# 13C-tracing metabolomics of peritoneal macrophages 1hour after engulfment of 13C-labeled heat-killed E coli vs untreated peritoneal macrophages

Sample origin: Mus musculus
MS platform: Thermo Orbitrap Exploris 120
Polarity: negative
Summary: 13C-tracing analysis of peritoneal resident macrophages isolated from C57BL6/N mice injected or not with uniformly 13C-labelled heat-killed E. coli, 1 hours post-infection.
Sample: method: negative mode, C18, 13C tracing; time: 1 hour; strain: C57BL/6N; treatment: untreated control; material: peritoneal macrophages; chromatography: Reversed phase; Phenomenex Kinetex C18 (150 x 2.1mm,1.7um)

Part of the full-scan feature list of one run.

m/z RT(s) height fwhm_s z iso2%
339.194 146 1.3e5 8 - -
121.030 147 4.2e5 47 - -
601.524 147 4.1e5 2 - -
389.283 147 3.2e5 4 - -
389.340 147 2.5e5 12 - -
599.508 147 2.3e5 2 - -
229.145 147 2.1e5 9 - -
866.591 147 1.8e5 10 - -
792.554 147 1.5e5 6 - -
187.134 147 1.4e5 9 - -
389.348 147 1.4e5 3 - -
265.143 147 1.1e5 3 - -
299.202 147 6.1e5 1 - -
555.481 147 3.7e5 2 - -
325.275 147 2.4e5 2 - -
752.559 147 1.5e5 6 - -
83.025 147 5.8e5 1 - -
629.497 147 2.4e5 1 - -
194.049 147 2.1e5 28 - -
513.365 147 1.5e5 2 - -
689.496 147 1.3e5 4 - -
313.165 147 6.8e5 75 - -
248.582 147 4.7e5 6 - -
873.565 147 2.8e5 1 - -
431.320 147 2.1e5 5 - -
449.328 147 1.7e5 2 - -
98.025 147 1.3e5 10 - -
285.244 147 1.1e5 2 - -
97.328 148 5.8e5 16 - -
459.351 148 5.2e5 39 - -
762.507 148 4.7e5 5 1 -
392.284 148 3.2e5 34 - -
789.508 148 2.9e5 5 - -
433.336 148 2.8e5 13 - -
673.500 148 1.9e5 3 - -
742.511 148 1.1e5 2 - -
327.180 148 5.9e5 78 - -
720.498 148 5.1e5 11 - -
613.560 148 4.9e5 24 - -
426.188 148 3.5e5 3 - -
330.292 148 2.7e5 15 - -
781.502 148 2.1e5 9 - -
201.957 148 1.6e5 2 - -
700.500 148 1.6e5 18 - -
501.362 148 1.4e5 4 - -
411.312 148 1.2e5 2 - -
769.537 148 1.1e5 2 - -
807.519 148 3.0e5 4 1 -
116.926 148 3.0e5 7 - -
762.538 148 2.6e5 9 - -
383.280 148 1.9e5 8 - -
789.527 148 1.8e5 5 - -
341.206 148 1.4e5 2 - -
381.260 148 1.2e5 4 - -
101.024 148 5.7e5 24 - -
674.485 148 2.9e5 26 - -
393.313 148 2.0e5 5 - -
794.546 148 1.5e5 2 - -
135.945 148 1.3e5 4 - -
738.541 148 1.3e5 2 - -
557.497 149 3.5e5 3 - -
297.280 149 3.3e5 3 - -
117.019 149 2.9e5 5 - -
84.009 149 2.2e5 35 - -
778.559 149 2.1e5 4 - -
648.470 149 2.0e5 4 - -
411.348 149 2.0e5 2 - -
390.295 149 1.9e5 6 - -
275.114 149 1.7e5 2 - -
702.538 149 1.5e5 5 - -
802.560 149 1.3e5 4 - -
365.211 149 1.0e5 1 - -
712.492 149 8.2e5 4 1 -
337.206 149 1.9e5 2 - -
79.957 149 1.6e5 7 - -
317.225 149 1.4e5 1 - -
357.192 149 1.2e5 3 - -
472.258 149 9.2e4 1 - -
332.174 149 3.5e5 1 - -
371.317 149 2.3e5 1 - -
413.327 149 3.9e5 3 - -
301.217 149 2.2e5 2 - -
732.489 149 1.7e5 8 - -
128.010 149 1.5e5 3 - -
321.211 149 1.4e5 2 - -
126.905 149 1.1e5 3 - -
367.254 149 9.2e4 3 - -
341.270 150 4.1e5 2 - -
408.269 150 2.6e5 5 - -
489.362 150 2.4e5 22 - -
378.294 150 1.4e5 5 - -
469.354 150 1.4e5 3 - -
65.014 150 1.3e5 3 - -
654.461 150 9.8e4 1 - -
627.576 150 9.6e4 2 - -
389.263 150 8.9e4 2 - -
243.087 150 2.3e5 30 - -
337.185 150 1.6e5 4 - -
174.049 150 1.3e5 6 - -
342.173 150 1.3e5 1 - -
389.351 150 1.3e5 2 - -
355.286 150 1.1e5 2 - -
223.028 150 5.2e5 1 - -
397.333 150 3.3e5 2 - -
497.093 150 3.2e5 1 - -
145.051 150 2.9e5 12 - -
165.041 150 2.6e5 1 - -
328.184 150 1.6e5 3 - -
839.563 150 1.4e5 2 - -
285.244 151 2.7e5 2 - -
269.249 151 2.3e5 9 - -
173.118 151 1.8e5 6 - -
175.061 151 1.3e5 1 - -
793.558 151 1.1e5 2 - -
757.503 151 3.3e5 13 - -
317.161 151 1.8e5 5 - -
409.262 151 1.4e5 3 - -
161.046 151 1.3e5 5 - -
699.516 151 1.3e5 7 - -
127.076 151 1.1e5 5 - -
272.231 151 8.7e4 2 - -
128.035 151 3.1e5 22 - -
731.487 151 4.0e5 10 - -
185.075 151 1.7e5 3 - -
215.129 151 1.4e5 8 - -
311.259 151 1.4e5 2 - -
200.986 151 1.0e5 1 - -
375.267 152 1.8e5 1 - -
79.957 152 1.5e5 8 - -
377.300 152 2.4e5 3 - -
669.586 152 1.8e5 2 - -
301.129 152 1.6e5 27 - -
443.260 152 1.2e5 3 - -
183.066 152 1.1e5 3 - -
248.973 152 1.0e5 2 - -
192.083 152 9.8e4 2 - -
389.335 152 2.6e5 5 - -
285.171 152 1.1e5 1 - -
688.581 152 1.1e5 3 - -
765.508 153 2.9e5 7 - -
199.134 153 1.8e5 8 - -
259.082 153 1.5e5 3 - -
341.306 153 1.4e5 4 - -
261.985 153 1.4e5 9 - -
337.234 153 1.4e5 2 - -
603.448 153 1.2e5 1 - -
345.155 153 1.2e5 4 - -
383.280 153 1.0e5 3 - -
677.449 153 9.9e4 3 - -
129.056 153 8.3e5 2 - -
166.994 153 7.3e5 35 - -
187.098 153 5.7e5 5 - -
843.539 153 4.6e5 3 1 -
756.518 153 3.5e5 2 - -
389.281 153 2.5e5 5 - -
329.160 153 1.5e5 2 - -
72.993 153 1.1e5 2 - -
265.143 153 1.0e5 4 - -
909.550 153 3.5e5 2 1 -
393.313 153 2.1e5 6 - -
249.078 153 1.9e5 8 - -
160.070 153 1.4e5 4 - -
470.287 153 1.0e5 4 - -
321.211 153 9.8e4 2 - -
729.508 154 2.8e5 7 - -
783.518 154 2.2e5 8 - -
408.269 154 1.9e5 11 - -
431.229 154 1.4e5 2 - -
747.565 154 1.4e5 12 - -
116.035 154 1.3e5 4 - -
203.092 154 1.3e5 1 - -
758.579 154 1.1e5 2 - -
347.262 154 1.0e5 3 - -
114.020 154 9.7e4 2 - -
460.355 154 1.9e5 8 - -
252.073 154 1.7e5 19 - -
203.056 154 1.5e5 4 - -
95.952 154 1.4e5 12 - -
648.470 154 1.4e5 4 - -
786.508 154 3.4e5 2 1 -
355.286 154 2.3e5 2 - -
501.398 154 2.3e5 23 - -
343.268 154 1.9e5 10 - -
225.186 154 1.6e5 3 - -
183.012 154 1.6e5 10 - -
277.217 154 1.5e5 3 - -
185.046 154 1.2e5 4 - -
312.823 154 1.2e5 5 - -
135.945 154 1.2e5 3 - -
217.072 154 3.0e5 10 - -
173.082 154 2.7e5 15 - -
313.175 154 2.6e5 5 - -
715.512 154 2.2e5 8 - -
791.522 154 2.0e5 7 - -
315.181 154 1.5e5 6 - -
672.498 155 3.5e5 16 1 -
769.502 155 3.2e5 2 1 -
283.228 155 2.3e5 1 - -
725.532 155 1.9e5 9 - -
512.290 155 1.3e5 9 - -
285.135 155 9.9e4 3 - -
239.202 155 5.1e5 2 1 -
657.529 155 3.1e5 1 - -
659.529 155 1.5e5 4 - -
702.538 155 1.5e5 3 - -
782.498 155 1.5e5 4 - -
687.579 155 1.3e5 10 - -
298.247 155 1.3e5 2 - -
287.150 155 1.2e5 6 - -
115.076 155 1.2e5 2 - -
175.061 155 1.1e5 4 - -
534.354 155 3.1e5 6 - -
716.496 155 2.7e5 8 - -
389.335 155 2.6e5 5 - -
569.497 155 2.1e5 3 - -
126.936 155 2.0e5 12 - -
313.275 155 1.7e5 4 - -
603.448 155 1.1e5 2 - -
419.152 155 1.1e5 5 - -
235.137 155 9.6e4 2 - -
417.212 155 2.0e5 4 - -
570.466 155 1.7e5 5 - -
213.113 155 1.7e5 22 - -
594.511 155 1.5e5 5 - -
283.137 155 1.2e5 2 - -
802.560 155 9.8e4 3 - -
299.259 156 4.3e5 2 - -
752.558 156 1.6e5 7 - -
792.528 156 1.6e5 7 - -
501.362 156 1.6e5 6 - -
486.273 156 1.3e5 2 - -
545.388 156 1.0e5 2 - -
726.508 156 1.9e5 4 - -
390.295 156 1.6e5 3 - -
299.114 156 1.4e5 1 - -
125.061 156 1.4e5 10 - -
329.161 156 1.3e5 5 - -
113.989 156 1.2e5 3 - -
405.286 156 1.1e5 4 - -
283.119 156 1.0e5 1 - -
590.338 156 1.0e5 3 - -
481.331 156 9.5e4 2 - -
451.292 156 1.7e5 8 - -
451.325 157 2.0e5 25 - -
824.579 157 1.2e5 7 - -
558.401 157 1.1e5 1 - -
487.383 157 1.0e5 2 - -
733.503 157 2.5e5 12 1 -
389.273 157 1.8e5 2 - -
403.325 157 1.7e5 7 - -
794.544 157 1.5e5 4 - -
538.388 157 1.5e5 10 - -
445.336 157 2.1e5 16 - -
830.592 157 1.0e5 3 - -
353.306 157 3.4e5 2 - -
868.607 157 1.9e5 29 - -
467.232 157 1.2e5 3 - -
411.312 157 1.1e5 3 - -
187.134 157 1.0e5 6 - -
169.051 158 3.2e5 26 - -
390.294 158 1.6e5 3 - -
173.118 158 1.3e5 2 - -
199.061 158 3.0e5 5 - -
409.332 158 2.3e5 2 - -
505.375 158 1.5e5 19 - -
289.129 158 1.4e5 5 - -
137.987 158 1.1e5 3 - -
182.010 158 8.3e4 3 - -
293.179 158 6.2e5 76 - -
478.294 158 1.8e5 2 - -
98.025 158 1.5e5 2 - -
805.616 158 1.3e5 5 - -
738.541 158 1.2e5 4 - -
337.205 158 1.2e5 10 - -
145.087 158 1.2e5 11 - -
174.049 158 1.4e5 13 - -
869.610 158 1.3e5 4 - -
156.945 159 1.2e5 5 - -
341.270 159 9.2e4 2 - -
203.092 159 8.8e4 2 - -
367.273 159 8.3e4 2 - -
287.186 159 7.9e4 2 - -
741.508 159 5.4e5 8 1 -
715.492 159 5.1e5 7 - -
231.087 159 2.3e5 26 - -
719.486 159 2.0e5 3 - -
309.153 159 1.9e5 52 - -
132.900 159 1.7e5 2 - -
525.201 159 1.5e5 6 - -
501.435 159 1.5e5 1 - -
732.488 159 1.4e5 2 - -
611.329 159 1.2e5 2 - -
702.516 159 1.1e5 2 - -
283.119 159 1.0e5 2 - -
98.507 159 2.9e5 2 - -
779.554 159 1.7e5 1 - -
700.500 159 1.7e5 7 - -
475.382 159 1.4e5 2 - -
454.274 159 1.3e5 3 - -
315.254 159 1.1e5 1 - -
211.134 159 1.1e5 2 - -
98.395 159 5.8e5 2 - -
776.543 159 2.6e5 4 - -
85.949 159 2.5e5 2 - -
110.976 159 2.4e5 61 - -
564.344 159 1.3e5 2 - -
277.051 159 1.2e5 4 - -
86.060 159 1.0e5 1 - -
389.263 159 8.1e4 4 - -
762.507 160 8.1e5 3 1 -
645.450 160 1.8e5 8 - -
527.254 160 1.2e5 5 - -
328.184 160 1.1e5 6 - -
299.259 160 4.9e5 2 - -
529.465 160 2.1e5 2 - -
723.497 160 1.6e5 13 - -
538.387 160 1.5e5 3 - -
866.591 160 1.2e5 6 - -
459.326 160 9.7e4 5 - -
323.190 160 5.6e5 2 - -
647.466 160 3.8e5 26 1 -
635.475 160 2.4e5 1 - -
309.205 160 1.8e5 1 - -
889.562 160 1.5e5 2 - -
72.993 160 1.4e5 4 - -
185.075 160 1.4e5 2 - -
784.514 160 1.0e5 2 - -
734.534 161 4.3e5 5 1 -
761.557 161 1.4e5 12 - -
321.211 161 1.4e5 3 - -
337.234 161 1.4e5 6 - -
301.166 161 1.4e5 4 - -
513.365 161 1.4e5 6 - -
339.194 161 1.4e5 10 - -
146.035 161 1.3e5 3 - -
115.076 161 1.3e5 3 - -
389.348 161 1.1e5 3 - -
373.187 161 9.7e4 2 - -
765.549 161 2.8e5 23 - -
633.528 161 2.7e5 2 - -
341.206 161 2.0e5 33 - -
805.616 161 1.4e5 2 - -
390.294 161 1.1e5 3 - -
359.171 161 1.1e5 2 - -
758.579 161 8.0e5 5 1 -
317.161 161 2.0e5 8 - -
65.014 161 1.6e5 2 - -
173.118 161 1.6e5 11 - -
116.035 161 1.3e5 3 - -
789.527 161 1.2e5 1 - -
389.340 161 1.5e5 8 - -
128.933 161 1.4e5 6 - -
808.515 161 1.2e5 5 - -
673.500 161 9.9e4 5 - -
83.025 162 7.3e5 1 - -
389.336 162 2.7e5 19 - -
446.242 162 1.4e5 8 - -
466.310 162 9.3e4 3 - -
239.092 162 1.1e5 5 - -
447.351 162 1.1e5 3 - -
95.952 162 1.1e5 1 - -
641.572 162 1.0e5 1 - -
545.388 162 8.8e4 3 - -
467.375 162 1.4e5 6 - -
271.192 162 1.1e5 2 - -
200.986 162 1.1e5 4 - -
760.586 162 9.3e4 3 - -
397.333 162 1.6e5 10 - -
341.270 162 1.4e5 3 - -
686.476 162 1.3e5 2 - -
619.434 162 1.1e5 6 - -
712.492 163 7.3e5 3 1 -
764.545 163 5.8e5 28 - -
745.503 163 5.1e5 2 - -
758.534 163 4.3e5 4 - -
736.530 163 2.7e5 11 - -
155.071 163 1.9e5 24 - -
804.576 163 1.7e5 16 - -
911.565 163 1.6e5 6 - -
659.544 163 1.6e5 1 - -
725.532 163 1.4e5 10 - -
789.508 163 1.3e5 7 - -
738.541 163 1.3e5 10 - -
227.165 163 1.3e5 3 - -
820.601 163 1.3e5 5 - -
475.382 163 1.2e5 2 - -
872.694 163 1.2e5 8 - -
305.216 163 1.1e5 4 - -
702.540 163 1.1e5 2 - -
313.129 163 1.0e5 3 - -
807.518 163 9.9e4 5 - -
481.331 163 9.8e4 4 - -
189.040 163 9.6e4 3 - -
744.555 163 6.6e5 51 - -
799.550 163 4.7e5 2 1 -
97.328 163 4.5e5 10 - -
771.518 163 4.2e5 2 - -
782.498 163 1.8e5 6 - -
538.377 163 1.8e5 4 - -
794.545 163 1.6e5 16 - -
